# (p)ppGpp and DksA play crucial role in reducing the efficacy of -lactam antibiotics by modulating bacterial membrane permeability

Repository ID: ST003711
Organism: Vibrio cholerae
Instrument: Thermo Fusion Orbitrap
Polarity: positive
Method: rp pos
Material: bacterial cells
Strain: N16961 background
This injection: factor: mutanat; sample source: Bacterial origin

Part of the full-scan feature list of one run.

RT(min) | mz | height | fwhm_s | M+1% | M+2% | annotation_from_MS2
11.45 | 670.468 | 4.5e4 | 11 | 39 | - |
11.48 | 662.476 | 1.0e6 | 16 | 36 | 6 |
11.48 | 353.266 | 9.2e5 | 7 | 19 | - |
11.48 | 313.274 | 6.5e5 | 7 | 21 | - | C19H37O3+
11.48 | 331.284 | 2.0e5 | 7 | - | - |
11.48 | 427.303 | 1.9e5 | 7 | 23 | - |
11.48 | 494.324 | 1.7e5 | 7 | 26 | - |
11.48 | 415.237 | 1.2e5 | 7 | - | - |
11.48 | 387.311 | 1.1e5 | 7 | - | - |
11.48 | 529.869 | 7.5e4 | 5 | - | - |
11.48 | 422.348 | 6.3e4 | 7 | 21 | - |
11.48 | 399.259 | 5.8e4 | 5 | - | - |
11.51 | 364.731 | 5.8e5 | 27 | 40 | - |
11.51 | 101.096 | 1.6e5 | 83 | 7 | - |
11.51 | 336.326 | 6.4e4 | 9 | - | - |
11.51 | 166.985 | 5.1e4 | 231 | - | - |
11.51 | 732.517 | 4.5e4 | 16 | 52 | - |
11.54 | 511.303 | 1.6e5 | 9 | 24 | - |
11.54 | 259.206 | 1.4e5 | 14 | 20 | - | C18H27O+
11.54 | 493.292 | 1.2e5 | 9 | 26 | - |
11.54 | 87.081 | 1.1e5 | 82 | - | - | C5H11O+
11.54 | 533.285 | 7.4e4 | 9 | 28 | - |
11.54 | 350.715 | 4.5e4 | 12 | 39 | - |
11.57 | 739.531 | 4.6e4 | 25 | - | - |
11.60 | 718.533 | 8.2e5 | 34 | 43 | 8 | PE 34:1, C39H76NO8P [M+H]+
11.60 | 743.483 | 1.6e5 | 27 | 46 | 10 | C38H73O10P [M+Na]+
11.60 | 769.499 | 1.4e5 | 27 | 42 | 9 | C40H75O10P [M+Na]+
11.60 | 764.544 | 1.1e5 | 25 | 45 | - |
11.60 | 722.488 | 9.4e4 | 9 | 94 | - |
11.60 | 521.457 | 4.8e4 | 28 | 42 | - |
11.60 | 735.997 | 4.6e4 | 7 | 40 | - |
11.63 | 339.184 | 1.9e5 | 7 | - | - |
11.63 | 504.851 | 8.8e4 | 11 | 71 | - |
11.63 | 228.232 | 5.6e4 | 7 | - | - |
11.63 | 552.414 | 5.2e4 | 9 | - | - |
11.63 | 663.454 | 5.0e4 | 21 | 48 | - |
11.66 | 529.869 | 1.0e5 | 12 | 59 | - |
11.66 | 406.329 | 5.6e4 | 16 | 23 | - |
11.69 | 353.266 | 2.8e7 | 9 | 20 | 2 |
11.69 | 716.523 | 1.0e7 | 23 | 45 | - | PE 34:2, C39H74NO8P [M+H]+
11.69 | 331.284 | 6.8e6 | 9 | 20 | 2 |
11.69 | 683.543 | 5.8e6 | 7 | 42 | 10 |
11.69 | 348.311 | 4.2e6 | 9 | 20 | 2 | MG 16:0, C19H38O4 [M+NH4]+
11.69 | 313.274 | 2.5e6 | 9 | 20 | 2 | C19H37O3+
11.69 | 515.396 | 1.2e6 | 7 | 60 | - |
11.69 | 369.240 | 7.5e5 | 9 | 23 | 7 |
11.69 | 708.015 | 5.0e5 | 9 | 92 | - |
11.69 | 745.514 | 4.6e5 | 9 | 44 | 36 |
11.69 | 399.259 | 3.9e5 | 9 | 24 | 14 |
11.69 | 575.503 | 2.7e5 | 27 | 41 | 7 |
11.69 | 282.279 | 2.5e5 | 7 | - | - |
11.69 | 431.209 | 2.1e5 | 9 | 21 | 43 |
11.69 | 350.258 | 1.9e5 | 7 | 44 | - |
11.69 | 743.543 | 1.8e5 | 9 | - | - |
11.69 | 695.007 | 1.8e5 | 7 | 76 | - |
11.69 | 700.528 | 1.1e5 | 7 | - | - |
11.69 | 730.539 | 7.4e4 | 9 | 39 | - |
11.69 | 407.275 | 6.9e4 | 9 | - | - |
11.69 | 239.237 | 6.8e4 | 9 | - | - |
11.69 | 716.001 | 5.9e4 | 9 | - | - |
11.69 | 271.263 | 5.0e4 | 9 | - | - |
11.72 | 415.237 | 1.9e6 | 9 | 20 | 3 |
11.72 | 391.284 | 5.5e5 | 11 | 27 | 3 |
11.72 | 413.266 | 4.6e5 | 11 | 25 | - |
11.72 | 900.635 | 6.4e4 | 7 | 94 | - |
11.72 | 439.203 | 5.3e4 | 9 | - | - |
11.75 | 542.877 | 3.7e5 | 11 | 58 | - |
11.75 | 534.888 | 5.8e4 | 11 | 79 | - |
11.75 | 678.507 | 5.4e4 | 21 | 46 | - |
11.80 | 369.750 | 1.5e5 | 16 | 49 | - |
11.80 | 721.501 | 1.2e5 | 32 | - | - | C38H73O10P [M+H]+
11.80 | 457.350 | 7.5e4 | 11 | 28 | - |
11.80 | 719.530 | 7.1e4 | 12 | - | - |
11.80 | 496.421 | 5.7e4 | 11 | 28 | - |
11.80 | 748.521 | 5.4e4 | 28 | - | - |
11.80 | 722.990 | 4.8e4 | 12 | 48 | - |
11.80 | 501.376 | 4.8e4 | 9 | 28 | - |
11.80 | 540.447 | 4.8e4 | 11 | 34 | - |
11.80 | 385.725 | 4.4e4 | 14 | 61 | - |
11.83 | 377.739 | 9.6e5 | 14 | 42 | - |
11.83 | 512.504 | 7.2e5 | 12 | 34 | 6 | C32H66NO3+
11.83 | 738.504 | 5.7e5 | 16 | 42 | 8 | C39H74NO8P [M+Na]+
11.83 | 735.496 | 1.4e5 | 11 | 91 | - |
11.83 | 800.475 | 5.7e4 | 16 | 45 | - |
11.83 | 785.463 | 4.8e4 | 16 | 48 | - |
11.86 | 87.081 | 9.5e4 | 25 | - | - | C5H11O+
11.86 | 759.448 | 4.7e4 | 16 | 44 | - |
11.86 | 760.486 | 4.7e4 | 18 | 57 | - |
11.89 | 162.991 | 8.2e4 | 14 | - | - |
11.92 | 79.021 | 1.4e5 | 153 | - | - |
11.92 | 101.003 | 7.1e4 | 21 | - | - |
11.95 | 116.986 | 1.1e6 | 41 | - | - |
11.95 | 149.012 | 4.7e5 | 20 | 4 | - |
11.98 | 133.035 | 2.5e5 | 23 | - | - |
12.01 | 134.997 | 4.7e5 | 20 | 2 | - |
12.01 | 84.960 | 4.3e5 | 21 | - | - |
12.01 | 102.970 | 1.2e5 | 20 | - | - |
12.01 | 127.035 | 8.7e4 | 11 | - | - |
12.01 | 155.029 | 7.5e4 | 12 | - | - |
12.01 | 140.952 | 6.1e4 | 18 | - | - |
12.04 | 283.224 | 2.0e5 | 78 | 15 | - | C15H32NaO3+
12.04 | 101.008 | 4.8e4 | 67 | - | - |
12.04 | 120.981 | 4.8e4 | 39 | - | - |
12.07 | 297.240 | 3.8e5 | 76 | - | - |
12.10 | 301.169 | 1.4e5 | 43 | 15 | - |
12.13 | 184.058 | 4.4e4 | 32 | - | - |
12.16 | 127.035 | 1.1e5 | 30 | - | - |
12.16 | 309.204 | 9.9e4 | 85 | 20 | - |
12.16 | 298.243 | 6.2e4 | 71 | - | - |
12.22 | 141.014 | 4.6e4 | 34 | - | - |
12.25 | 155.030 | 1.0e5 | 30 | - | - |
12.43 | 118.979 | 5.4e4 | 93 | - | - |
12.51 | 125.039 | 1.8e5 | 66 | - | - |
12.51 | 181.029 | 6.7e4 | 51 | - | - |
12.54 | 153.034 | 7.6e4 | 57 | - | - |
12.57 | 121.008 | 7.5e4 | 41 | - | - |
13.41 | 138.136 | 5.8e4 | 84 | 6 | - |
